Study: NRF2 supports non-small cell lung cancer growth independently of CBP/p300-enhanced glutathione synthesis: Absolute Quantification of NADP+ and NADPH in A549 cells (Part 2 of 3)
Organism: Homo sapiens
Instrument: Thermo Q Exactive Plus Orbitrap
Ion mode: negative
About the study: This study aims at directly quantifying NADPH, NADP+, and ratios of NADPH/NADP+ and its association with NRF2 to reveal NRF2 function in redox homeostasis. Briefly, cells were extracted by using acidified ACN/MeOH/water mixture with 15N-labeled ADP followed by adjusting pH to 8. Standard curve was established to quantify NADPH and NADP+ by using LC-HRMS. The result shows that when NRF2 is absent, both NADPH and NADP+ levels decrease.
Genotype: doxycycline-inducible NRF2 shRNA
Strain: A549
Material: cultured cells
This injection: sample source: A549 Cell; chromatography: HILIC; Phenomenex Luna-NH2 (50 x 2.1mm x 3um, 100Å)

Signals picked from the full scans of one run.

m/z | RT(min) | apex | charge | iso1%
60.017 | 0.21 | 3.0e6 | - | -
127.002 | 0.23 | 2.7e6 | - | -
61.018 | 0.24 | 3.0e6 | - | -
60.017 | 0.24 | 3.0e6 | - | -
141.017 | 0.25 | 5.5e7 | - | -
60.017 | 0.25 | 3.3e6 | - | -
175.043 | 0.25 | 2.3e6 | - | -
60.017 | 0.28 | 3.2e6 | - | -
142.021 | 0.28 | 2.4e6 | - | -
61.018 | 0.29 | 3.2e6 | - | -
127.002 | 0.29 | 2.6e6 | - | -
175.043 | 0.30 | 2.2e6 | - | -
154.948 | 0.31 | 7.6e6 | - | -
60.017 | 0.32 | 3.2e6 | - | -
61.018 | 0.32 | 3.0e6 | - | -
175.043 | 0.32 | 2.3e6 | - | -
142.021 | 0.33 | 2.4e6 | - | -
175.043 | 0.35 | 2.1e6 | - | -
142.021 | 0.36 | 2.6e6 | - | -
61.989 | 0.37 | 5.5e6 | - | -
157.124 | 0.37 | 2.1e6 | - | -
61.018 | 0.38 | 2.6e6 | - | -
437.241 | 0.39 | 3.8e6 | 1 | 24
157.124 | 0.39 | 3.4e6 | 1 | 9
186.114 | 0.40 | 1.4e7 | 1 | 9
410.222 | 0.40 | 1.0e7 | 1 | 22
65.015 | 0.40 | 3.4e6 | - | -
785.475 | 0.40 | 2.7e6 | 1 | 47
223.028 | 0.41 | 2.7e7 | 1 | 2
239.060 | 0.41 | 1.8e7 | 1 | 2
299.006 | 0.41 | 1.3e7 | 1 | 9
224.028 | 0.41 | 3.6e6 | 1 | 7
240.059 | 0.41 | 2.4e6 | 1 | 9
374.245 | 0.42 | 2.5e8 | 1 | 23
434.266 | 0.42 | 8.6e7 | 1 | 24
420.251 | 0.42 | 3.5e7 | 1 | 22
381.010 | 0.42 | 7.1e6 | 1 | 11
60.017 | 0.42 | 5.0e6 | - | -
61.018 | 0.42 | 3.0e6 | - | -
141.011 | 0.43 | 3.8e6 | - | -
511.329 | 0.43 | 2.8e6 | 1 | 29
512.227 | 0.43 | 2.2e6 | 1 | 29
141.012 | 0.44 | 4.2e6 | - | -
143.021 | 0.45 | 4.8e6 | - | -
175.043 | 0.47 | 1.1e7 | 1 | 7
259.166 | 0.47 | 2.4e6 | 1 | 14
214.135 | 0.48 | 4.0e6 | 1 | 14
134.048 | 0.48 | 7.0e6 | 1 | 7
60.017 | 0.48 | 5.0e6 | - | -
356.104 | 0.49 | 6.9e6 | 1 | 14
61.018 | 0.49 | 2.9e6 | - | -
296.083 | 0.49 | 2.2e6 | 1 | 12
390.240 | 0.50 | 3.8e6 | 1 | 25
60.017 | 0.51 | 6.4e6 | - | -
99.007 | 0.51 | 2.1e6 | - | -
345.016 | 0.52 | 1.3e7 | 1 | 9
181.010 | 0.52 | 1.3e7 | - | -
427.019 | 0.52 | 1.3e7 | 1 | 12
263.013 | 0.52 | 9.3e6 | 1 | 8
222.099 | 0.52 | 6.9e6 | 1 | 8
410.988 | 0.52 | 6.6e6 | 1 | 12
61.228 | 0.52 | 5.8e6 | - | -
545.016 | 0.52 | 4.0e6 | - | -
591.025 | 0.52 | 2.9e6 | - | -
574.994 | 0.52 | 1.2e7 | - | -
141.025 | 0.52 | 2.7e6 | - | -
142.020 | 0.54 | 4.5e7 | - | -
141.023 | 0.54 | 6.9e6 | - | -
463.013 | 0.54 | 5.8e6 | - | -
305.042 | 0.54 | 2.6e6 | - | -
223.032 | 0.54 | 2.0e6 | - | -
61.228 | 0.54 | 7.7e6 | - | -
389.031 | 0.55 | 7.4e6 | - | -
307.028 | 0.55 | 6.5e6 | - | -
60.017 | 0.55 | 6.3e6 | - | -
130.088 | 0.55 | 1.4e7 | - | -
283.265 | 0.55 | 6.3e6 | 1 | 16
701.024 | 0.56 | 6.0e6 | 1 | 18
294.094 | 0.56 | 5.3e6 | 1 | 12
727.021 | 0.56 | 4.2e6 | 1 | 17
809.023 | 0.56 | 3.2e6 | 1 | 19
838.044 | 0.56 | 3.2e6 | - | -
456.018 | 0.56 | 3.0e6 | - | -
645.017 | 0.56 | 2.8e6 | - | -
622.107 | 0.56 | 2.4e6 | 1 | 19
783.027 | 0.56 | 2.1e6 | - | -
305.023 | 0.57 | 4.2e8 | 1 | 9
387.027 | 0.57 | 3.4e8 | 1 | 11
223.020 | 0.57 | 3.3e8 | 1 | 7
469.030 | 0.57 | 2.7e8 | 1 | 13
551.033 | 0.57 | 1.7e8 | 1 | 15
633.036 | 0.57 | 8.6e7 | 1 | 16
715.040 | 0.57 | 4.7e7 | 1 | 18
797.043 | 0.57 | 1.6e7 | 1 | 24
130.088 | 0.57 | 1.6e7 | 1 | 6
212.091 | 0.57 | 1.3e7 | 1 | 9
181.072 | 0.57 | 1.2e7 | - | -
619.021 | 0.57 | 9.6e6 | 1 | 17
61.228 | 0.57 | 8.9e6 | - | -
143.021 | 0.57 | 8.5e6 | - | -
821.004 | 0.57 | 6.6e6 | 1 | 21
879.046 | 0.57 | 6.1e6 | 1 | 24
376.097 | 0.57 | 5.7e6 | 1 | 11
458.100 | 0.57 | 5.4e6 | 1 | 18
768.022 | 0.57 | 4.2e6 | - | -
686.019 | 0.57 | 4.1e6 | 1 | 18
540.104 | 0.57 | 3.7e6 | 1 | 23
70.340 | 0.57 | 3.6e6 | - | -
756.040 | 0.57 | 3.2e6 | 2 | 48
538.021 | 0.57 | 2.5e6 | - | -
113.025 | 0.57 | 2.5e6 | - | -
850.025 | 0.57 | 2.4e6 | 1 | 17
321.081 | 0.57 | 3.2e6 | 1 | 16
141.017 | 0.58 | 9.9e8 | - | -
255.233 | 0.58 | 9.9e6 | 1 | 17
337.237 | 0.58 | 2.1e6 | 1 | 23
455.014 | 0.58 | 2.2e7 | - | -
537.017 | 0.58 | 1.7e7 | - | -
553.038 | 0.58 | 5.3e6 | 1 | 16
71.014 | 0.58 | 2.7e6 | - | -
492.991 | 0.59 | 7.7e6 | - | -
374.014 | 0.59 | 2.6e6 | - | -
179.056 | 0.60 | 8.4e6 | - | -
291.008 | 0.61 | 2.7e7 | 1 | 7
373.011 | 0.61 | 2.5e7 | - | -
656.998 | 0.61 | 1.1e7 | 1 | 19
509.022 | 0.61 | 1.0e7 | - | -
739.001 | 0.61 | 8.7e6 | 1 | 19
60.017 | 0.61 | 6.0e6 | - | -
124.002 | 0.61 | 4.2e6 | - | -
615.996 | 0.61 | 3.5e6 | - | -
697.999 | 0.61 | 2.8e6 | 1 | 21
627.019 | 0.61 | 2.7e6 | - | -
198.075 | 0.61 | 2.6e6 | 1 | 9
116.072 | 0.61 | 2.3e6 | - | -
239.077 | 0.61 | 1.3e7 | - | -
209.005 | 0.61 | 1.2e7 | - | -
141.012 | 0.61 | 6.9e6 | - | -
196.059 | 0.62 | 3.8e6 | - | -
60.017 | 0.62 | 6.4e6 | - | -
164.072 | 0.62 | 5.2e6 | 1 | 10
88.041 | 0.62 | 3.0e6 | - | -
114.056 | 0.63 | 5.2e6 | 1 | 7
246.075 | 0.63 | 3.7e6 | 1 | 13
61.018 | 0.63 | 2.6e6 | - | -
442.069 | 0.63 | 2.0e6 | 1 | 20
143.021 | 0.63 | 7.6e6 | - | -
99.007 | 0.63 | 2.3e6 | - | -
130.051 | 0.64 | 4.4e6 | 1 | 7
212.054 | 0.64 | 3.6e6 | 1 | 9
416.053 | 0.64 | 2.7e6 | 1 | 16
334.050 | 0.65 | 2.3e6 | 1 | 16
498.057 | 0.65 | 2.1e6 | - | -
170.044 | 0.65 | 6.2e6 | 1 | 6
60.017 | 0.65 | 5.9e6 | - | -
88.041 | 0.65 | 4.2e6 | - | -
252.047 | 0.65 | 2.2e6 | - | -
649.010 | 0.66 | 3.9e6 | 1 | 15
485.004 | 0.67 | 1.1e7 | 1 | 13
248.974 | 0.67 | 5.5e6 | - | -
403.001 | 0.67 | 1.4e7 | 1 | 12
567.007 | 0.67 | 7.2e6 | 1 | 18
391.072 | 0.67 | 6.5e6 | 1 | 12
473.075 | 0.67 | 4.7e6 | 1 | 17
65.015 | 0.67 | 2.6e6 | - | -
555.078 | 0.67 | 2.4e6 | 1 | 20
74.025 | 0.67 | 2.3e6 | - | -
255.108 | 0.67 | 2.1e6 | 1 | 14
388.985 | 0.67 | 2.0e6 | 1 | 12
227.065 | 0.68 | 2.9e7 | 1 | 7
320.997 | 0.68 | 2.2e7 | 1 | 8
238.994 | 0.68 | 1.0e7 | 1 | 7
309.068 | 0.68 | 9.1e6 | 1 | 12
156.028 | 0.68 | 3.6e6 | - | -
61.018 | 0.68 | 2.7e6 | - | -
306.982 | 0.68 | 2.4e6 | 1 | 9
127.052 | 0.68 | 2.1e6 | - | -
145.062 | 0.68 | 4.0e7 | 1 | 6
200.054 | 0.68 | 2.5e6 | - | -
167.044 | 0.68 | 2.3e6 | - | -
313.113 | 0.68 | 2.2e6 | 1 | 11
278.987 | 0.68 | 2.1e6 | - | -
190.016 | 0.68 | 2.0e6 | - | -
249.047 | 0.68 | 2.0e6 | - | -
217.003 | 0.69 | 4.0e7 | - | -
173.105 | 0.69 | 4.0e6 | - | -
61.019 | 0.69 | 2.4e6 | - | -
156.991 | 0.69 | 3.1e7 | 1 | 4
141.012 | 0.69 | 5.0e6 | 1 | 5
288.014 | 0.69 | 2.7e6 | 1 | 7
180.067 | 0.69 | 2.0e6 | - | -
206.011 | 0.70 | 9.7e6 | - | -
88.041 | 0.71 | 2.0e6 | - | -
127.002 | 0.71 | 3.2e7 | - | -
511.329 | 0.71 | 2.2e6 | 1 | 29
357.240 | 0.71 | 2.0e6 | 1 | 21
79.958 | 0.72 | 2.9e6 | - | -
74.025 | 0.72 | 2.2e6 | - | -
61.018 | 0.73 | 2.4e6 | - | -
213.050 | 0.74 | 6.7e6 | 1 | 5
